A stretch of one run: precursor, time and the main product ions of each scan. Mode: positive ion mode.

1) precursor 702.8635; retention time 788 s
peaks = [
    (90.9771, 646),
    (129.9874, 33),
    (158.9641, 500),
    (218.0769, 161),
    (226.9514, 999),
    (362.9247, 45)
]

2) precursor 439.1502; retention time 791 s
peaks = [
    (80.9479, 73),
    (89.0595, 101),
    (115.0752, 59),
    (221.9530, 126),
    (371.1632, 999),
    (412.1877, 73)
]

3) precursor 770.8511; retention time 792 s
peaks = [
    (80.9482, 45),
    (90.9771, 604),
    (129.9874, 39),
    (158.9641, 571),
    (210.1856, 157),
    (220.8806, 101),
    (226.9276, 63),
    (226.9514, 999),
    (362.9250, 87)
]

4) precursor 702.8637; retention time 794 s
peaks = [
    (90.9771, 801),
    (129.9873, 48),
    (158.9641, 620),
    (226.9515, 999),
    (226.9771, 40),
    (294.9405, 36),
    (362.9255, 51)
]

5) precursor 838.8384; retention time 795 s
peaks = [
    (90.0312, 39),
    (90.9771, 495),
    (108.9107, 44),
    (158.9643, 487),
    (226.9516, 999),
    (264.7377, 44),
    (265.9635, 57),
    (294.9394, 76),
    (305.9481, 43),
    (362.9249, 201)
]

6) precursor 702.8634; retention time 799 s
peaks = [
    (90.9771, 663),
    (129.9876, 60),
    (158.9641, 611),
    (226.9514, 999),
    (294.9371, 39),
    (303.3439, 69),
    (362.9265, 33),
    (371.1597, 45)
]

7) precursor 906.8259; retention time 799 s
peaks = [
    (67.9830, 52),
    (90.9772, 420),
    (108.9412, 51),
    (158.9639, 454),
    (163.0753, 69),
    (226.9518, 999),
    (294.9352, 82),
    (303.3158, 113),
    (356.7244, 59),
    (362.9259, 142),
    (430.9131, 84)
]

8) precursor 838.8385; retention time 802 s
peaks = [
    (62.9979, 40),
    (90.9772, 562),
    (108.0786, 39),
    (158.9641, 579),
    (226.9515, 999),
    (244.7675, 47),
    (248.9144, 43),
    (294.9393, 85),
    (303.3253, 109),
    (323.3214, 42),
    (362.9258, 180),
    (430.9163, 49),
    (637.2497, 41)
]

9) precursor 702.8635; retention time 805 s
peaks = [
    (90.9771, 656),
    (129.9877, 53),
    (158.9640, 556),
    (218.7510, 129),
    (226.9514, 999),
    (226.9771, 44),
    (362.9241, 50)
]

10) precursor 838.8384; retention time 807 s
peaks = [
    (90.9771, 485),
    (129.9864, 45),
    (158.9639, 478),
    (218.0793, 264),
    (226.9510, 999),
    (303.3446, 47),
    (362.9245, 156),
    (430.9105, 80),
    (656.3195, 41)
]

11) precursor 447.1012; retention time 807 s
peaks = [
    (90.9773, 95),
    (142.9389, 354),
    (217.8436, 55),
    (217.8695, 166),
    (303.3434, 43),
    (311.1260, 999)
]

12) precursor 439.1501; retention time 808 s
peaks = [
    (80.9484, 68),
    (82.9451, 99),
    (99.9192, 60),
    (303.3247, 158),
    (311.1237, 158),
    (371.1626, 999),
    (412.1876, 82)
]

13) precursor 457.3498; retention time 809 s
peaks = [
    (74.0967, 118),
    (239.2897, 64),
    (431.4591, 68),
    (457.3509, 999)
]

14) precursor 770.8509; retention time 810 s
peaks = [
    (90.1094, 30),
    (90.9771, 601),
    (125.8299, 31),
    (129.9881, 38),
    (158.9641, 558),
    (219.0705, 51),
    (219.0954, 145),
    (226.9513, 999),
    (226.9766, 36),
    (294.9384, 45),
    (303.3226, 42),
    (362.9247, 94)
]

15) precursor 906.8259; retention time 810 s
peaks = [
    (90.9773, 532),
    (158.9643, 502),
    (226.9515, 999),
    (294.9394, 79),
    (303.3403, 66),
    (362.9246, 221),
    (430.9133, 66),
    (461.1630, 51),
    (485.2303, 59),
    (820.8679, 57)
]

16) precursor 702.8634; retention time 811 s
peaks = [
    (74.0967, 30),
    (89.0597, 30),
    (90.9771, 701),
    (129.9870, 36),
    (158.9641, 602),
    (218.8336, 51),
    (218.8592, 82),
    (226.9513, 999),
    (226.9774, 41),
    (294.9392, 47),
    (362.9250, 58)
]

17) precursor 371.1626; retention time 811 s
peaks = [
    (74.0970, 29),
    (80.9482, 62),
    (82.9454, 141),
    (142.9389, 85),
    (174.9895, 27),
    (217.1432, 276),
    (226.7458, 32),
    (303.3434, 47),
    (311.1255, 91),
    (321.1811, 27),
    (371.1629, 999)
]

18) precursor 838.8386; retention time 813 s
peaks = [
    (64.9788, 36),
    (83.9374, 41),
    (90.9771, 445),
    (97.8868, 35),
    (135.9505, 35),
    (158.9643, 527),
    (167.0605, 35),
    (217.7572, 220),
    (217.7839, 97),
    (226.9272, 74),
    (226.9515, 999),
    (226.9767, 59),
    (280.2533, 38),
    (294.9366, 43),
    (303.3146, 69),
    (362.9270, 235),
    (430.9124, 86),
    (455.1937, 39)
]

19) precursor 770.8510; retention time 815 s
peaks = [
    (90.9771, 589),
    (129.9879, 61),
    (158.9639, 527),
    (226.9513, 999),
    (303.3464, 50),
    (362.9256, 127)
]

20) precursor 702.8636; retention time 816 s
peaks = [
    (90.9771, 644),
    (129.9875, 49),
    (158.9641, 559),
    (226.9514, 999),
    (226.9769, 40),
    (303.3187, 63),
    (362.9257, 49)
]

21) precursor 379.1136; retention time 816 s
peaks = [
    (90.9771, 69),
    (142.9386, 500),
    (217.1008, 286),
    (303.3266, 63),
    (311.1261, 999),
    (311.1664, 54),
    (352.1602, 38)
]

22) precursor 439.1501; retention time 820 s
peaks = [
    (73.9363, 47),
    (90.9769, 50),
    (218.0374, 200),
    (218.0638, 104),
    (251.2638, 48),
    (303.3247, 75),
    (311.1263, 107),
    (342.8528, 47),
    (350.6616, 46),
    (371.1636, 999),
    (423.9804, 43)
]

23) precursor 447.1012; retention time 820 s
peaks = [
    (90.9767, 88),
    (106.9511, 47),
    (140.1780, 49),
    (142.9386, 314),
    (217.0965, 427),
    (287.8468, 44),
    (303.3189, 64),
    (311.1259, 999),
    (352.1550, 46)
]

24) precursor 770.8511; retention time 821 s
peaks = [
    (90.9771, 621),
    (129.9875, 49),
    (158.9640, 645),
    (224.0348, 38),
    (224.0563, 45),
    (226.9514, 999),
    (226.9771, 43),
    (265.9625, 31),
    (294.9411, 36),
    (362.9252, 112)
]

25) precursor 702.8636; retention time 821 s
peaks = [
    (90.9772, 722),
    (158.9641, 641),
    (226.9514, 999),
    (294.9416, 32),
    (362.9254, 52)
]

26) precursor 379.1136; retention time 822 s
peaks = [
    (106.9507, 46),
    (142.9385, 492),
    (143.1113, 42),
    (160.0851, 38),
    (186.1306, 41),
    (217.1017, 411),
    (259.2789, 43),
    (286.9623, 41),
    (287.0893, 43),
    (303.3358, 79),
    (311.1263, 999),
    (352.1536, 67),
    (355.2421, 45)
]

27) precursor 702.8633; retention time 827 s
peaks = [
    (90.9771, 688),
    (129.9874, 39),
    (158.9641, 629),
    (217.8587, 160),
    (226.9513, 999),
    (303.3180, 37)
]

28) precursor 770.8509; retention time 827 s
peaks = [
    (90.9771, 616),
    (158.9641, 481),
    (192.8498, 33),
    (226.9514, 999),
    (294.9389, 61),
    (356.1656, 32),
    (362.9270, 122),
    (527.6240, 32)
]

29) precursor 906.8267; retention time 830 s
peaks = [
    (64.9362, 44),
    (90.9772, 430),
    (129.9883, 52),
    (141.1362, 41),
    (158.9642, 467),
    (180.1123, 43),
    (226.9513, 999),
    (294.9403, 83),
    (362.9253, 159),
    (430.9146, 122),
    (583.4465, 49)
]

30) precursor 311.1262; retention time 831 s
peaks = [
    (62.0268, 40),
    (66.9565, 32),
    (95.0643, 33),
    (142.9386, 999),
    (199.9221, 35),
    (229.2280, 45),
    (311.1258, 498)
]

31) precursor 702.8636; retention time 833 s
peaks = [
    (90.9771, 795),
    (129.9878, 46),
    (156.1744, 50),
    (158.9641, 653),
    (218.8447, 110),
    (226.9515, 999),
    (362.9228, 54)
]

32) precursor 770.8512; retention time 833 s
peaks = [
    (90.9772, 637),
    (158.9642, 595),
    (226.9516, 999),
    (294.9394, 39),
    (362.9238, 129)
]

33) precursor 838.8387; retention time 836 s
peaks = [
    (90.9772, 531),
    (129.9878, 37),
    (158.9641, 592),
    (223.8637, 54),
    (226.9516, 999),
    (226.9769, 44),
    (294.9374, 59),
    (362.9256, 210),
    (430.9137, 56),
    (654.8985, 35)
]

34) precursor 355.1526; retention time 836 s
peaks = [
    (73.0290, 70),
    (73.0475, 60),
    (80.9483, 110),
    (82.9455, 442),
    (90.9772, 600),
    (91.0578, 133),
    (96.9897, 36),
    (142.9387, 564),
    (158.9643, 113),
    (179.1852, 47),
    (181.9150, 40),
    (218.8695, 148),
    (258.8631, 38),
    (276.8742, 43),
    (303.3312, 91),
    (308.9002, 126),
    (348.2314, 46),
    (355.1534, 999)
]

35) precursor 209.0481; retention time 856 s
peaks = [
    (73.0471, 106),
    (91.0583, 139),
    (111.0663, 120),
    (125.0822, 675),
    (155.9746, 148),
    (167.0928, 110),
    (192.9801, 133),
    (193.0171, 116),
    (194.9966, 140),
    (198.7891, 94),
    (202.1302, 108),
    (207.0333, 231),
    (209.0476, 999)
]

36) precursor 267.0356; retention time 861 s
peaks = [
    (51.9405, 308),
    (67.9353, 477),
    (73.0472, 999),
    (91.0575, 939),
    (137.0805, 236),
    (203.8812, 378),
    (219.8759, 410),
    (233.2549, 235),
    (252.9840, 249)
]

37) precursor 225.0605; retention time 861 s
peaks = [
    (124.0981, 149),
    (154.9606, 172),
    (155.9747, 382),
    (156.9747, 999),
    (157.9837, 300),
    (177.9570, 314),
    (178.9566, 782),
    (187.9816, 156),
    (200.9725, 182),
    (201.9727, 879),
    (211.0094, 320)
]

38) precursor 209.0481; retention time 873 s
peaks = [
    (67.9360, 96),
    (68.0499, 163),
    (91.0571, 98),
    (111.0655, 88),
    (114.0468, 91),
    (117.9595, 207),
    (125.0821, 201),
    (155.9742, 125),
    (167.0372, 106),
    (185.9276, 136),
    (192.9820, 152),
    (193.0175, 104),
    (203.8833, 161),
    (203.9389, 331),
    (207.0323, 186),
    (209.0477, 999)
]

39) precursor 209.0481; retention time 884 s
peaks = [
    (67.9355, 188),
    (85.0293, 129),
    (117.9595, 460),
    (135.9702, 191),
    (155.9742, 335),
    (192.9804, 127),
    (203.8810, 266),
    (203.9384, 715),
    (207.0326, 286),
    (209.0469, 999)
]

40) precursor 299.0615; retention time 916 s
peaks = [
    (70.9924, 174),
    (73.0476, 152),
    (91.0575, 250),
    (97.0939, 155),
    (116.9269, 132),
    (219.0164, 810),
    (256.2231, 152),
    (266.9980, 188),
    (268.9966, 437),
    (283.0280, 182),
    (285.0288, 837),
    (299.0630, 999)
]

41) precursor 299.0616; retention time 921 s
peaks = [
    (73.0474, 151),
    (91.0575, 225),
    (114.0323, 118),
    (211.9528, 115),
    (219.8834, 238),
    (219.9086, 287),
    (268.9962, 313),
    (275.8782, 142),
    (285.0273, 999),
    (299.0611, 879)
]

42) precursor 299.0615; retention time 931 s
peaks = [
    (91.0582, 146),
    (93.0548, 105),
    (98.9633, 106),
    (124.0561, 135),
    (219.9027, 509),
    (268.9967, 192),
    (283.0277, 191),
    (285.0286, 668),
    (299.0621, 999)
]

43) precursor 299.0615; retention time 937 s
peaks = [
    (57.0799, 130),
    (91.0577, 305),
    (114.1476, 147),
    (219.8845, 414),
    (219.9110, 270),
    (268.9954, 234),
    (283.0281, 188),
    (285.0281, 999),
    (288.7769, 171),
    (299.0616, 796)
]

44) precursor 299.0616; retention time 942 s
peaks = [
    (73.0473, 225),
    (91.0575, 245),
    (100.8781, 168),
    (157.9116, 161),
    (219.9010, 731),
    (268.9956, 281),
    (283.0256, 186),
    (285.0280, 999),
    (299.0609, 864)
]

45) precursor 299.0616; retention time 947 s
peaks = [
    (73.0473, 313),
    (91.0580, 298),
    (139.8245, 162),
    (224.7935, 319),
    (268.9963, 311),
    (269.1117, 157),
    (283.0304, 225),
    (285.0280, 995),
    (299.0612, 999)
]

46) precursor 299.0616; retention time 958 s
peaks = [
    (60.0613, 149),
    (60.9051, 148),
    (73.0474, 215),
    (91.0580, 165),
    (93.0547, 194),
    (225.0699, 326),
    (268.9958, 302),
    (285.0273, 904),
    (299.0613, 999)
]

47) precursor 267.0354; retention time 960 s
peaks = [
    (73.0474, 999),
    (91.0580, 883),
    (105.0155, 84),
    (204.9465, 96),
    (229.0009, 309),
    (252.9836, 253),
    (265.0204, 170)
]

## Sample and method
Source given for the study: environmental samples
MS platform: Q Exactive
This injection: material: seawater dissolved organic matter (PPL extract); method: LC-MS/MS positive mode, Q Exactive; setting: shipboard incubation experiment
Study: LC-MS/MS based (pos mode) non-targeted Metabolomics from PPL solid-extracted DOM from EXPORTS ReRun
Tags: dom, EXPORTS, Marine Metabolomics
